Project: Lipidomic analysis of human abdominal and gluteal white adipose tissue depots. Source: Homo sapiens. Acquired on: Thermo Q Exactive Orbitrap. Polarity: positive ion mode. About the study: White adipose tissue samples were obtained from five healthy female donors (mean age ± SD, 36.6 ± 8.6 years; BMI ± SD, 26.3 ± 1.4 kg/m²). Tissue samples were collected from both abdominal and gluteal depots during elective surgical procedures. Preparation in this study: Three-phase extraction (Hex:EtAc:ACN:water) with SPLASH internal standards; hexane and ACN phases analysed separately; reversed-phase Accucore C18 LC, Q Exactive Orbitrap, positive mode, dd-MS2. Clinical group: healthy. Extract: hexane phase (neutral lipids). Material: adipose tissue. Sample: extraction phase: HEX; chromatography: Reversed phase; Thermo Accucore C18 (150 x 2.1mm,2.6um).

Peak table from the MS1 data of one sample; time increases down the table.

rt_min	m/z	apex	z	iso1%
10.42	524.5046	2.5e5	-	-
10.42	546.4878	2.2e5	-	-
10.42	528.4993	1.4e5	-	-
10.42	642.5314	9.8e4	-	-
10.42	556.5310	9.5e4	-	-
10.42	823.7589	6.3e4	-	-
10.42	836.7333	5.5e4	-	-
10.42	719.8544	4.7e4	-	-
10.47	554.5149	3.3e5	-	-
10.47	662.5013	2.9e5	-	-
10.47	576.4977	2.9e5	1	38
10.47	533.4547	2.4e5	-	-
10.47	536.5039	1.7e5	-	-
10.47	513.3714	1.7e5	1	53
10.47	511.4736	1.2e5	-	-
10.47	562.4835	1.1e5	-	-
10.47	410.8568	1.0e5	-	-
10.47	606.5100	9.1e4	-	-
10.47	477.3924	8.6e4	-	-
10.47	564.5347	8.4e4	-	-
10.47	372.0664	6.5e4	-	-
10.47	821.7431	5.7e4	-	-
10.47	892.7950	5.7e4	-	-
10.51	774.2527	1.1e6	1	70
10.51	561.4495	8.7e5	-	-
10.51	577.4436	7.9e5	-	-
10.51	556.4936	6.0e5	1	36
10.51	535.4327	1.3e5	-	-
10.51	624.8481	1.0e5	-	-
10.51	422.8823	8.8e4	-	-
10.56	685.3741	4.1e5	-	-
10.56	754.6202	1.4e5	-	-
10.60	736.5426	1.5e6	1	43
10.60	607.3925	1.4e6	1	45
10.60	752.5372	1.0e6	1	61
10.60	745.4918	8.6e5	1	53
10.60	721.5070	7.7e5	-	-
10.60	821.4085	6.4e5	1	35
10.60	835.5241	5.2e5	1	54
10.60	1075.7108	3.8e5	1	74
10.60	780.5323	3.7e5	1	74
10.60	563.4668	2.9e5	-	-
10.60	383.3153	2.0e5	-	-
10.60	668.6195	1.8e5	-	-
10.60	571.4617	1.2e5	-	-
10.65	753.4231	1.5e6	1	39
10.65	681.5303	7.8e5	-	-
10.65	706.4939	6.1e5	1	49
10.65	743.3919	5.1e5	-	-
10.65	770.4143	4.4e5	-	-
10.65	648.4275	4.0e5	-	-
10.65	1070.7562	2.8e5	-	-
10.65	805.3848	2.7e5	-	-
10.65	720.5120	2.3e5	-	-
10.65	792.6051	1.9e5	-	-
10.65	702.5358	1.6e5	-	-
10.65	442.1255	1.5e5	-	-
10.69	680.4192	1.0e6	1	46
10.69	731.4916	8.5e5	1	52
10.69	680.5277	7.3e5	-	-
10.69	722.5017	3.6e5	-	-
10.69	750.5224	2.7e5	-	-
10.69	1045.6496	2.6e5	-	-
10.69	751.5542	1.6e5	-	-
10.69	642.4710	1.3e5	-	-
10.73	300.8957	2.3e5	-	-
10.73	681.9973	1.1e5	-	-
10.78	564.4993	7.7e5	1	39
10.78	547.4726	6.2e5	-	-
10.78	505.3905	1.2e5	-	-
10.78	549.9186	1.1e5	-	-
10.78	476.3083	7.4e4	-	-
10.82	582.5099	1.0e6	1	35
10.82	608.5256	8.3e5	1	42
10.82	587.4654	6.6e5	1	39
10.82	614.4842	3.7e5	-	-
10.82	613.4810	3.4e5	-	-
10.82	461.3280	1.9e5	2	46
10.82	518.4575	1.1e5	-	-
10.82	311.2218	6.0e4	-	-
10.82	295.2119	5.9e4	-	-
10.82	313.2372	5.3e4	-	-
10.82	262.8882	4.7e4	-	-
10.87	522.5250	2.1e5	-	-
10.87	533.4546	1.6e5	-	-
10.87	629.4558	1.3e5	-	-
10.87	511.4731	9.2e4	-	-
10.87	259.9160	7.3e4	-	-
10.87	291.8716	6.5e4	-	-
10.87	480.8413	6.1e4	-	-
10.87	359.8592	5.5e4	-	-
10.87	645.4673	4.8e4	-	-
10.91	358.8543	1.0e5	-	-
10.91	278.8937	9.9e4	-	-
10.91	452.2344	7.9e4	-	-
10.91	415.1063	7.8e4	-	-
10.91	383.3310	6.0e4	-	-
10.91	386.8783	5.6e4	-	-
10.91	315.2533	5.5e4	-	-
10.96	550.2181	3.9e5	1	45
10.96	285.3348	9.1e4	-	-
10.96	307.8571	8.7e4	-	-
10.96	305.9125	7.4e4	-	-
10.96	499.0796	5.9e4	-	-
10.96	514.3770	5.7e4	-	-
11.01	1072.3089	4.9e5	1	103
11.01	553.4148	2.9e5	-	-
11.01	598.5052	2.2e5	1	53
11.01	603.4602	1.4e5	-	-
11.01	659.9841	1.0e5	-	-
11.01	598.4441	6.5e4	-	-
11.01	532.8827	5.8e4	-	-
11.01	626.5373	5.6e4	-	-
11.01	288.2537	5.4e4	-	-
11.01	260.9323	5.3e4	-	-
11.01	373.9002	5.0e4	-	-
11.05	634.5413	1.1e6	1	44
11.05	639.4967	5.7e5	1	40
11.05	439.3151	1.7e5	-	-
11.05	385.8734	1.0e5	-	-
11.05	317.8858	9.8e4	-	-
11.05	575.1261	5.4e4	-	-
11.09	546.4555	3.4e5	1	31
11.09	540.3948	2.0e5	-	-
11.09	927.6723	1.2e5	-	-
11.09	385.2103	1.1e5	-	-
11.09	535.4387	1.0e5	-	-
11.09	760.5847	8.6e4	-	-
11.09	375.3223	8.1e4	-	-
11.09	704.0101	7.8e4	-	-
11.09	518.5155	6.6e4	-	-
11.09	590.8410	4.9e4	-	-
11.09	460.2933	4.1e4	-	-
11.14	557.4144	7.9e4	-	-
11.14	734.5703	7.7e4	-	-
11.14	336.2384	4.7e4	-	-
11.14	356.3889	4.6e4	-	-
11.14	548.3471	4.5e4	-	-
11.18	538.5201	6.7e5	1	34
11.18	560.5018	4.6e5	1	41
11.18	520.5095	2.1e5	-	-
11.18	551.4253	1.5e5	-	-
11.18	483.3418	1.1e5	-	-
11.18	550.4175	1.1e5	-	-
11.18	581.5625	9.0e4	-	-
11.18	414.8682	6.3e4	-	-
11.18	483.0943	4.1e4	-	-
11.18	371.8851	4.0e4	-	-
11.23	603.5442	8.5e4	-	-
11.23	284.8702	8.1e4	-	-
11.23	461.3637	6.0e4	-	-
11.23	391.8297	4.3e4	-	-
11.27	255.1596	4.8e4	-	-
11.27	438.3494	4.6e4	-	-
11.27	862.7514	4.5e4	-	-
11.32	608.5259	7.1e5	1	40
11.32	613.4812	4.2e5	-	-
11.32	624.5209	2.6e5	1	35
11.32	629.4768	1.4e5	1	48
11.32	615.4876	9.5e4	-	-
11.32	575.4657	8.0e4	-	-
11.32	327.2021	3.9e4	-	-
11.36	638.4722	5.2e4	-	-
11.36	660.4874	4.3e4	-	-
11.41	550.6295	1.1e5	1	40
11.41	375.8445	6.3e4	-	-
11.41	710.5942	5.4e4	-	-
11.41	626.2160	5.3e4	-	-
11.41	348.9906	4.3e4	-	-
11.41	316.1547	3.9e4	-	-
11.45	860.5962	8.5e4	-	-
11.45	741.5651	5.0e4	-	-
11.50	686.5566	1.8e5	1	48
11.50	481.2847	5.3e4	-	-
11.54	658.5418	4.4e5	1	47
11.54	663.4954	2.9e5	1	43
11.54	596.5272	1.5e5	-	-
11.54	601.4812	1.3e5	-	-
11.54	527.9058	8.0e4	-	-
11.54	450.3581	5.1e4	-	-
11.54	736.6098	5.0e4	-	-
11.54	482.8561	3.8e4	-	-
11.59	586.5049	1.5e5	-	-
11.59	591.4603	1.0e5	-	-
11.59	309.2045	6.7e4	-	-
11.59	292.8638	4.6e4	-	-
11.59	527.3690	4.5e4	-	-
11.59	368.2202	4.3e4	-	-
11.63	848.2731	7.1e5	1	76
11.63	563.8220	5.9e4	-	-
11.63	383.3314	4.7e4	-	-
11.63	645.4669	4.5e4	-	-
11.68	346.8806	5.5e4	-	-
11.68	328.9197	5.1e4	-	-
11.68	530.4067	4.5e4	-	-
11.68	592.5437	4.4e4	-	-
11.68	255.1958	4.2e4	-	-
11.72	368.8831	1.5e5	-	-
11.72	618.5673	1.2e5	-	-
11.72	572.8480	5.8e4	-	-
